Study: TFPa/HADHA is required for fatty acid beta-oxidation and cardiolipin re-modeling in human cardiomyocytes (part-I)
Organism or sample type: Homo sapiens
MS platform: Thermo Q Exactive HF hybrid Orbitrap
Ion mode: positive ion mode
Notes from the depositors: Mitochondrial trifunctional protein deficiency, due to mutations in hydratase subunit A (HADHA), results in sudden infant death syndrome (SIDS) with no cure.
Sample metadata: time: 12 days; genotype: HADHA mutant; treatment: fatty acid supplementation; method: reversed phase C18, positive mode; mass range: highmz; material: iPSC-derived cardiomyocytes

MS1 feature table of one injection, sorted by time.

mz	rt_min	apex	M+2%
1440.0383	5.26	4.9e5	-
1985.3363	5.26	3.8e5	83
1531.0851	5.26	3.1e5	-
1533.0975	5.26	1.8e5	-
1398.0268	5.26	3.3e5	-
1650.1611	5.29	6.1e5	-
1652.1680	5.29	4.3e5	-
1633.1233	5.31	6.6e5	-
1896.3934	5.31	3.0e5	-
1632.1162	5.32	3.2e5	-
1409.0691	5.32	2.4e5	-
1891.8793	5.32	2.1e5	-
1608.1233	5.33	5.1e5	-
1676.1810	5.33	4.6e5	-
1706.1482	5.35	5.4e5	-
1909.9159	5.36	3.5e5	-
1517.2045	5.36	7.3e5	-
1890.9079	5.36	5.6e5	-
1912.4416	5.37	6.5e5	-
1507.1447	5.37	5.9e5	-
1923.9214	5.37	5.2e5	-
1895.9383	5.38	7.2e5	-
1479.1217	5.38	3.0e5	-
1478.1005	5.39	5.9e5	-
1531.6533	5.39	5.9e5	-
1912.9287	5.39	4.5e5	-
1899.9452	5.39	3.6e5	-
1536.5804	5.39	3.2e5	-
1437.0782	5.40	1.8e5	-
1910.4094	5.41	6.1e5	-
1924.4350	5.41	2.7e5	-
1559.1875	5.42	4.8e5	-
1941.4314	5.42	4.7e5	-
1954.9235	5.43	5.3e5	-
1942.9186	5.43	5.3e5	-
1547.4767	5.44	6.9e5	-
1534.1066	5.44	6.8e5	-
1968.4369	5.44	5.6e5	-
1435.0654	5.44	5.5e5	-
1490.0805	5.44	5.1e5	-
1515.0667	5.44	4.7e5	-
1949.4336	5.44	4.5e5	-
1527.1158	5.44	2.3e5	-
1960.4187	5.46	5.4e5	-
1593.1465	5.46	3.7e5	-
1957.9372	5.47	4.6e5	-
1281.8406	5.47	7.3e5	-
1949.9284	5.47	4.6e5	-
1980.4382	5.47	3.7e5	-
1962.4325	5.47	3.6e5	-
1985.4357	5.47	3.3e5	-
1937.4131	5.47	2.9e5	-
1677.1827	5.47	2.6e5	-
1987.4363	5.47	1.5e5	-
1607.1241	5.48	7.3e5	-
1672.2255	5.48	6.2e5	51
1652.1702	5.48	5.3e5	-
1993.4468	5.48	3.5e5	-
1963.9402	5.48	3.5e5	-
1985.9254	5.48	3.1e5	-
1991.4466	5.48	1.7e5	-
1958.4350	5.49	5.5e5	-
1493.1983	5.50	6.8e5	-
1482.0668	5.50	5.8e5	-
1950.9280	5.50	3.1e5	-
1952.9088	5.50	2.4e5	-
1984.4211	5.50	2.3e5	-
1328.0660	5.50	2.0e5	-
1452.0911	5.51	6.1e5	-
1566.1066	5.51	5.3e5	-
1634.1361	5.51	4.6e5	-
1592.1314	5.51	3.9e5	-
1460.0742	5.51	3.6e5	-
1951.4194	5.51	2.8e5	-
1636.1386	5.51	2.7e5	-
1986.9312	5.51	2.7e5	-
1442.0537	5.51	2.5e5	-
1454.0994	5.51	2.3e5	-
1976.9137	5.51	2.3e5	-
1346.0883	5.51	1.1e5	-
1612.1417	5.52	5.8e5	-
1963.4136	5.52	2.1e5	-
1947.9122	5.52	1.9e5	-
1938.9060	5.52	1.1e5	-
1977.4246	5.53	1.5e5	-
1957.9178	5.53	1.4e5	-
1930.9092	5.53	1.1e5	-
1476.0785	5.54	5.5e5	-
1630.1186	5.54	3.4e5	-
1619.1455	5.54	2.5e5	-
1675.2432	5.54	2.3e5	-
1467.1193	5.54	1.9e5	-
1491.0605	5.54	1.7e5	-
1584.2065	5.55	7.2e5	-
1453.0970	5.55	5.2e5	-
1565.6462	5.55	2.6e5	-
1393.0285	5.55	2.4e5	-
1475.1111	5.55	2.1e5	-
1935.4096	5.55	1.9e5	-
1913.3978	5.55	1.8e5	-
1410.0504	5.55	1.7e5	-
1922.9025	5.55	8.8e4	-
1419.0528	5.55	6.9e4	-
1912.9014	5.57	1.8e5	-
1901.3906	5.57	1.2e5	-
1586.2079	5.57	5.5e5	-
1279.8276	5.58	6.7e5	-
1500.1237	5.58	5.6e5	-
1904.8726	5.58	2.1e5	-
1914.3848	5.58	1.5e5	-
1633.1299	5.58	1.3e5	-
1331.8154	5.59	5.2e5	-
1443.0449	5.59	5.1e5	-
1633.2435	5.59	4.5e5	-
1916.3713	5.59	3.8e5	-
1881.3620	5.59	3.8e5	40
1940.3809	5.59	3.3e5	-
1917.8643	5.59	3.2e5	-
1940.9048	5.59	3.2e5	-
1928.8896	5.59	3.0e5	-
1881.8560	5.59	2.9e5	-
1928.3878	5.59	2.7e5	-
1891.8618	5.59	2.6e5	-
1892.3659	5.59	2.2e5	-
1924.3793	5.59	2.0e5	-
1900.8707	5.59	2.0e5	-
1534.5930	5.59	1.9e5	-
1953.8823	5.59	1.7e5	-
1870.3628	5.59	1.6e5	-
1903.3665	5.59	1.5e5	-
1925.8969	5.59	1.5e5	-
1893.8602	5.60	2.7e5	-
1941.8683	5.60	2.4e5	-
1895.3659	5.61	3.5e5	-
1945.8851	5.61	2.7e5	-
1546.0858	5.62	6.8e5	-
1922.3721	5.62	4.7e5	-
1444.0457	5.62	4.6e5	-
1466.1340	5.62	4.2e5	-
1605.1638	5.62	4.2e5	-
1537.4609	5.62	3.4e5	-
1922.8731	5.62	2.7e5	37
1955.8796	5.62	2.7e5	-
1953.3840	5.62	2.2e5	92
1915.8583	5.62	2.1e5	-
1536.3940	5.62	6.7e5	-
1536.5967	5.62	1.0e5	-
1939.8681	5.62	8.9e4	-
1630.1748	5.63	5.3e5	-
1513.3907	5.63	3.3e5	-
1957.3789	5.63	2.7e5	-
1946.3827	5.63	2.4e5	-
1547.5814	5.63	9.7e4	-
1921.8811	5.64	7.0e5	-
1907.3694	5.64	6.6e5	-
1918.8674	5.64	5.1e5	-
1910.8698	5.64	2.9e5	-
1884.8711	5.64	2.8e5	-
1550.1195	5.65	6.0e5	-
1357.8319	5.65	4.5e5	22
1467.1528	5.65	4.3e5	-
1930.3645	5.65	4.2e5	-
1657.2014	5.65	3.3e5	-
1910.3770	5.65	3.3e5	-
1884.3695	5.65	2.9e5	-
1535.5989	5.65	2.0e5	-
1957.8810	5.65	1.8e5	-
1614.1501	5.65	1.8e5	-
1927.3579	5.65	1.3e5	-
1894.8615	5.66	3.6e5	-
1419.0410	5.66	1.6e5	-
1311.8378	5.66	1.5e5	-
1488.3363	5.67	1.5e5	-
1661.1572	5.68	5.4e5	43
1468.1690	5.68	5.1e5	-
1439.1496	5.68	3.1e5	-
1628.9574	5.68	1.9e5	-
1783.7352	5.68	1.7e5	-
1674.2368	5.68	1.4e5	-
1338.8582	5.68	1.1e5	-
1772.7423	5.68	1.1e5	-
1482.1782	5.68	3.3e5	-
1981.3578	5.69	5.4e5	60
1445.0798	5.69	1.4e5	-
1279.8216	5.69	1.1e5	-
1632.2295	5.70	7.0e5	-
1648.2227	5.70	4.6e5	-
1259.7976	5.71	4.5e5	36
1612.2331	5.71	2.7e5	-
1700.2595	5.71	1.3e5	84
1551.1662	5.72	3.2e5	-
1779.2471	5.72	1.4e5	-
1219.8048	5.73	7.2e5	28
1486.1178	5.73	5.6e5	-
1446.1310	5.73	4.4e5	48
1641.2020	5.73	2.4e5	-
1921.4010	5.73	2.3e5	-
1760.2475	5.73	2.2e5	-
1963.3539	5.73	1.9e5	-
1921.9029	5.73	1.8e5	-
1899.3914	5.73	1.6e5	-
1760.7490	5.73	1.4e5	-
1928.8881	5.73	1.4e5	-
1917.4027	5.73	1.2e5	-
1627.1141	5.73	1.1e5	-
1779.7392	5.73	7.1e4	-
1468.0987	5.73	6.5e4	-
1517.1029	5.74	1.2e5	-
1891.3851	5.74	7.6e4	-
1452.0773	5.74	7.0e5	-
1502.0880	5.74	5.1e5	-
1898.8824	5.74	1.6e5	107
1805.7626	5.74	1.4e5	-
1936.9069	5.74	1.3e5	-
1904.9013	5.74	9.9e4	-
1618.1333	5.75	6.0e5	-
1553.1677	5.75	3.7e5	-
1654.1930	5.75	3.6e5	77
1485.1125	5.75	2.3e5	-
1832.2920	5.75	1.9e5	50
1994.3838	5.75	5.6e4	-
1487.1248	5.76	4.5e5	-
1610.1293	5.76	3.5e5	-
1970.4052	5.76	1.6e5	-
1891.8771	5.76	1.3e5	-
1859.3123	5.76	8.1e4	-
1912.8919	5.76	6.4e4	-
1554.1145	5.77	6.2e5	-
1614.1655	5.77	5.2e5	-
1615.1908	5.77	3.1e5	-
1633.1253	5.77	2.5e5	-
1932.9036	5.77	1.6e5	-
1958.9010	5.77	1.3e5	-
1933.3980	5.77	1.3e5	-
1509.1978	5.77	1.3e5	-
1971.9150	5.77	1.1e5	-
1681.2227	5.78	2.0e5	-
1934.9039	5.78	1.1e5	-
1949.3909	5.78	1.0e5	-
1937.9013	5.78	9.9e4	-
1945.9087	5.78	9.6e4	-
1976.4144	5.79	9.7e4	-
1707.1543	5.79	8.3e4	-
1956.3978	5.79	8.1e4	-
1982.4133	5.79	6.5e4	-
1403.0622	5.79	5.8e4	-
1996.4273	5.79	5.6e4	-
1519.2177	5.80	7.0e5	-
1613.1529	5.80	6.6e5	-
1527.1894	5.80	6.6e5	-
1422.1282	5.80	3.9e5	37
1552.0996	5.80	3.8e5	-
1642.1272	5.80	3.7e5	62
1289.8473	5.80	3.1e5	38
1680.2110	5.80	1.7e5	-
1311.8304	5.80	1.3e5	-
1646.1663	5.80	1.2e5	-
1960.9212	5.80	1.2e5	-
1981.9155	5.80	1.1e5	-
1985.4213	5.80	1.0e5	-
1628.1684	5.80	1.0e5	-
1948.8937	5.80	9.3e4	-
1992.9196	5.80	8.8e4	93
1972.9165	5.80	8.3e4	-
1383.8486	5.80	7.4e4	-
1964.9148	5.80	6.8e4	-
1552.6063	5.80	6.7e4	-
1993.4180	5.80	6.6e4	-
1979.9140	5.80	6.5e4	-
1951.9198	5.80	6.3e4	-
1444.0761	5.80	6.0e4	-
1663.1628	5.80	5.8e4	-
1658.2323	5.80	4.9e4	-
1429.0805	5.81	6.5e5	-
1578.1039	5.81	3.7e5	-
1638.1708	5.81	3.4e5	-
1601.2177	5.81	2.9e5	-
1441.0190	5.81	2.4e5	52
1660.2636	5.81	1.7e5	64
1946.9156	5.81	1.1e5	-
1307.8150	5.81	1.1e5	-
1957.9032	5.81	1.1e5	-
1320.1138	5.81	1.0e5	-
1971.4212	5.81	9.5e4	75
1352.0481	5.81	9.4e4	-
1974.9119	5.81	8.2e4	102
1967.8971	5.81	7.8e4	-
1962.9033	5.81	7.5e4	-
1941.9052	5.81	7.4e4	-
1935.3958	5.81	7.4e4	-
1950.4013	5.81	7.2e4	-
1954.4133	5.81	7.1e4	-
1597.6227	5.81	6.5e4	-
1997.9067	5.81	6.3e4	-
1985.8954	5.81	6.1e4	-
1475.0516	5.81	6.0e4	-
1304.0853	5.81	5.8e4	-
1358.8323	5.81	5.2e4	-
1549.6143	5.81	5.0e4	-
1608.6250	5.81	4.9e4	-
1334.8289	5.81	4.8e4	-
1330.1010	5.82	9.8e4	-
1978.4174	5.82	9.0e4	-
1664.1192	5.82	5.3e4	-
1236.9643	5.85	5.5e5	30
1502.0883	5.85	4.6e5	-
1567.0946	5.85	2.5e5	-
1325.9025	5.85	2.2e5	51
1468.0768	5.85	2.1e5	-
1400.0461	5.85	1.8e5	59
1965.3775	5.85	1.4e5	100
1595.2425	5.85	1.3e5	-
1346.1309	5.85	1.3e5	-
1202.9811	5.85	1.3e5	-
1450.0523	5.85	1.2e5	-
1412.1408	5.85	1.2e5	-
1942.8982	5.85	1.2e5	-
1919.8951	5.85	1.2e5	-
1922.3917	5.85	1.1e5	-
1418.0187	5.85	9.8e4	-
1939.8868	5.85	9.6e4	-
1951.8993	5.85	9.2e4	-
1305.0881	5.85	9.0e4	-
1924.3935	5.85	8.9e4	-
1920.3848	5.85	8.6e4	-
1927.8963	5.85	8.2e4	-
1370.9552	5.85	8.0e4	-
1566.6212	5.85	7.9e4	-
1931.4026	5.85	7.7e4	-
1953.4011	5.85	7.4e4	-
1901.8987	5.85	6.4e4	-
1605.1682	5.85	6.0e4	-
1981.3968	5.85	5.8e4	-
1518.0967	5.85	6.7e5	-
1470.0932	5.85	6.1e5	-
1364.9894	5.85	5.7e5	43
1462.1156	5.85	5.6e5	-
1636.1473	5.85	4.2e5	-
1488.1328	5.85	3.7e5	-
1436.1010	5.85	2.5e5	-
1254.0704	5.85	1.9e5	-
1345.8327	5.85	1.8e5	-
1881.3793	5.85	1.2e5	-
1894.3748	5.85	1.2e5	-
1908.8787	5.85	1.1e5	-
1420.0764	5.85	1.1e5	-
1642.2208	5.85	9.2e4	-
1940.3690	5.85	9.1e4	-
1915.8740	5.85	8.6e4	-
1467.0876	5.85	8.2e4	-
1927.3883	5.85	8.1e4	-
1562.1448	5.86	6.2e5	-
1589.1415	5.86	3.4e5	-
1871.8764	5.86	1.5e5	-
1826.3642	5.86	1.3e5	-
1869.8705	5.86	1.3e5	-
1836.3484	5.86	1.3e5	-
1377.0316	5.86	1.2e5	-
1882.8739	5.86	1.2e5	-
1863.8730	5.86	1.1e5	-
1630.1739	5.87	1.1e5	-
1906.3791	5.87	1.1e5	-
1632.1966	5.88	6.8e5	77
1434.0946	5.88	3.6e5	-
1825.8609	5.88	1.4e5	-
1853.3648	5.88	1.4e5	-
1860.8725	5.88	1.2e5	-
1889.8813	5.88	9.9e4	-
1865.3738	5.88	9.8e4	-
1529.2015	5.89	6.3e5	-
1606.1808	5.89	5.3e5	-
1487.1853	5.89	4.9e5	-
1454.3081	5.89	4.8e5	-
1442.0943	5.89	4.4e5	-
1377.8566	5.89	4.4e5	-
1266.8463	5.89	3.3e5	-
1900.3842	5.89	3.3e5	-
1554.1997	5.89	3.3e5	-
1558.2208	5.89	3.2e5	-
1415.0014	5.89	3.1e5	-
1878.8658	5.89	3.0e5	-
1886.3880	5.89	2.9e5	-
1840.8662	5.89	2.4e5	-
1921.3953	5.89	2.2e5	-
1876.8705	5.89	2.1e5	-
1868.3830	5.89	2.1e5	-
1874.3709	5.89	2.0e5	-
1578.1874	5.89	1.9e5	-
1855.8761	5.89	1.8e5	-
1874.8684	5.89	1.8e5	-
1884.8872	5.89	1.7e5	108
1914.8858	5.89	1.7e5	-
1910.8959	5.89	1.6e5	-
1897.8932	5.89	1.6e5	-
1623.2719	5.89	1.5e5	-
1908.3926	5.89	1.5e5	-
1893.8873	5.89	1.5e5	-
1903.3974	5.89	1.5e5	-
1895.3970	5.89	1.4e5	-
1702.2735	5.89	1.4e5	-
